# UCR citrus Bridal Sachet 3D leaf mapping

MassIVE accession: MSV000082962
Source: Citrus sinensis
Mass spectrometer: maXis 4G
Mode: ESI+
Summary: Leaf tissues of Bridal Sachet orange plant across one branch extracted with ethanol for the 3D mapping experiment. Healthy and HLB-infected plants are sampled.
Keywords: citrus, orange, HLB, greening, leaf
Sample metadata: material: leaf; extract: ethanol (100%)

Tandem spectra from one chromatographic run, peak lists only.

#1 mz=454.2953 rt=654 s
81.0591:161 87.0458:201 89.0299:172 89.0554:999 103.0359:115 113.1313:321 121.0524:115 165.0908:178 177.1105:126 184.8889:172 207.0170:132 207.9927:207 210.1187:390 233.1889:126 250.0863:166 254.1437:212 258.2510:115 275.9349:126 277.1349:115 292.1570:149 299.0620:190 301.0552:126 320.8793:132 355.0799:195 365.2231:138 376.2523:121 378.7334:121 387.2343:212 389.2146:212 390.2202:144 420.2212:166 429.1963:132 437.3647:172 442.9843:132 444.8405:126 451.2950:758

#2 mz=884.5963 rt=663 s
89.0547:167 93.0650:42 123.0715:34 127.0339:26 133.0838:148 147.0790:46 150.0659:30 165.0832:58 186.0480:29 211.1215:37 231.1698:26 233.1907:131 248.2127:36 259.2078:36 270.8372:48 277.2157:140 278.2253:65 279.1559:41 321.2648:29 403.2337:26 461.0720:26 479.2421:28 529.0328:33 530.2853:41 551.3003:30 566.4014:29 590.9918:42 643.3149:26 670.9077:40 713.4567:52 752.3213:28 805.3603:32 867.5676:68 868.6199:44 882.5699:28 884.5961:999

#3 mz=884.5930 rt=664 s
87.0409:28 89.0553:26 105.0624:25 119.0833:26 121.0594:29 133.0842:92 147.0774:48 149.0939:26 159.1018:22 163.1098:32 165.0930:26 171.0603:34 177.1069:41 193.1232:22 233.1935:54 233.2197:33 243.8496:29 259.2193:27 277.2213:124 311.1713:34 315.1803:34 346.9142:24 365.2874:30 447.7106:28 456.1068:24 463.2484:31 567.3036:28 662.4067:23 713.4620:50 734.7576:25 867.5112:28 868.5720:29 868.5985:33 869.5652:23 882.5555:35 884.5955:999

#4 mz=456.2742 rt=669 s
89.0557:122 121.0593:133 122.0597:66 133.0827:107 144.0757:74 147.0808:74 169.0318:74 175.0890:70 189.8725:70 191.9975:66 211.1513:111 222.1503:122 223.0735:96 225.0443:748 227.0384:125 232.1307:96 233.1924:92 235.1283:81 282.1923:122 285.0133:100 291.1324:81 293.1275:74 297.0802:66 320.8629:74 326.7126:66 382.7806:77 389.7349:125 403.2395:66 407.2039:125 445.7970:114 453.8011:85 456.2713:999

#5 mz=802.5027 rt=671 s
91.0566:18 121.0633:24 127.0337:34 141.0397:22 149.1255:15 169.0799:23 171.0611:43 177.1273:16 196.1194:23 199.0991:18 222.1435:21 227.1234:28 227.9669:15 228.1249:23 240.1496:15 243.1136:17 259.2064:23 271.1504:18 287.1451:40 312.2993:15 320.8634:19 322.2631:18 347.1622:15 375.2051:23 463.2521:38 464.2643:17 507.2749:19 551.3089:24 673.4234:21 749.6975:17 794.5754:15 798.5468:101 799.5485:73 799.8926:18 800.4257:20 802.5051:999

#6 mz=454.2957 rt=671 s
121.0709:126 133.0831:137 151.0939:148 163.9637:99 165.0928:126 166.0932:192 184.8868:137 188.0972:220 195.1212:121 199.0933:159 202.0789:126 225.0438:307 226.0549:115 270.1389:143 276.1135:132 285.1582:137 303.1090:126 315.7200:121 315.8153:110 349.2018:110 353.2350:110 355.0746:346 357.2596:132 378.7155:99 389.2155:121 392.7485:126 398.2376:148 435.3109:99 436.2858:209 445.2869:263 445.7744:170 451.2944:999 452.3100:351

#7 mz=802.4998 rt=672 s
121.0511:18 135.0737:36 139.0618:28 150.0618:18 192.9077:18 199.0926:18 202.0799:18 227.1295:17 233.1941:30 246.1117:38 262.1018:31 279.2212:23 283.2302:24 287.1414:37 303.1381:17 331.1520:28 391.1996:19 410.9982:21 431.2740:20 463.2775:24 479.2508:47 494.8812:17 523.2733:43 551.3268:28 567.3073:32 569.3082:25 600.6268:17 621.2871:36 669.4120:37 729.4373:17 781.5168:18 782.5336:21 798.5445:137 799.3717:20 799.5516:62 802.5007:999

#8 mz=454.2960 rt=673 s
91.0609:128 113.1246:87 132.0893:119 133.0907:105 139.1015:101 165.0925:78 167.1094:151 177.1105:110 188.0988:101 195.1210:128 209.0125:165 231.0319:142 232.9379:96 233.1906:170 239.1268:96 276.9828:115 279.2357:115 318.1917:92 325.1593:82 326.1984:156 328.0867:73 336.6916:78 367.2036:238 385.8819:151 389.2146:87 390.2188:206 395.7301:87 397.2336:96 408.2130:92 442.0891:87 450.2522:101 450.2980:302 451.2974:999 452.2950:211

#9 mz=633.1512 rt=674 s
167.0546:52 209.0209:30 223.0636:179 224.0658:44 225.0427:129 225.0596:116 226.0398:64 226.0637:36 227.0399:69 268.9929:46 283.0338:53 285.0072:53 286.0082:36 287.0063:50 297.0781:28 298.0854:31 299.0638:108 300.0636:123 301.0597:147 355.0714:127 356.0709:109 357.0680:175 358.0568:39 359.0276:52 359.0653:36 360.0349:40 361.0327:40 371.1048:139 372.1039:116 373.1019:266 374.1035:116 375.0920:38 431.0886:39 446.1186:27 447.1146:85 633.1511:999

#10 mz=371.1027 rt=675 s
91.0503:126 133.0868:152 155.0956:135 177.1101:105 210.8865:89 223.0275:114 225.0415:135 265.0172:80 266.9375:101 267.0008:219 270.9790:169 278.9397:93 281.0540:84 282.0644:67 283.0406:173 284.0495:72 285.0080:679 286.0129:63 300.0616:185 303.0247:59 355.0684:999 355.1800:80 356.0757:152 359.0565:84 371.1018:232

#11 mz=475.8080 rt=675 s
89.0578:500 113.1270:518 133.0810:888 147.0763:231 158.9647:250 175.0924:324 177.1124:786 188.0987:509 209.1141:379 221.1393:296 256.1730:204 276.1630:574 277.2204:537 278.1951:204 303.2309:213 375.2092:268 408.7542:647 409.2457:361 411.1835:287 411.2303:620 441.2268:231 459.2759:916 464.8107:629 467.2889:999 467.7916:527 475.8125:647

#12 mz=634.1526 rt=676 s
91.0549:18 149.0446:31 167.0561:26 168.0515:34 169.0349:18 207.0302:20 223.0638:78 225.0436:46 225.0618:55 226.0426:49 227.0402:36 270.9863:20 285.0104:21 286.0118:24 287.0044:70 288.0071:31 296.7346:25 297.0836:29 299.0633:78 300.0697:37 301.0634:114 302.0575:31 355.0632:48 356.0781:44 357.0720:67 358.0673:56 371.1073:47 372.1026:90 373.0981:119 374.1010:134 375.0969:30 431.0883:21 446.1190:18 447.1183:48 631.3959:23 634.1494:999
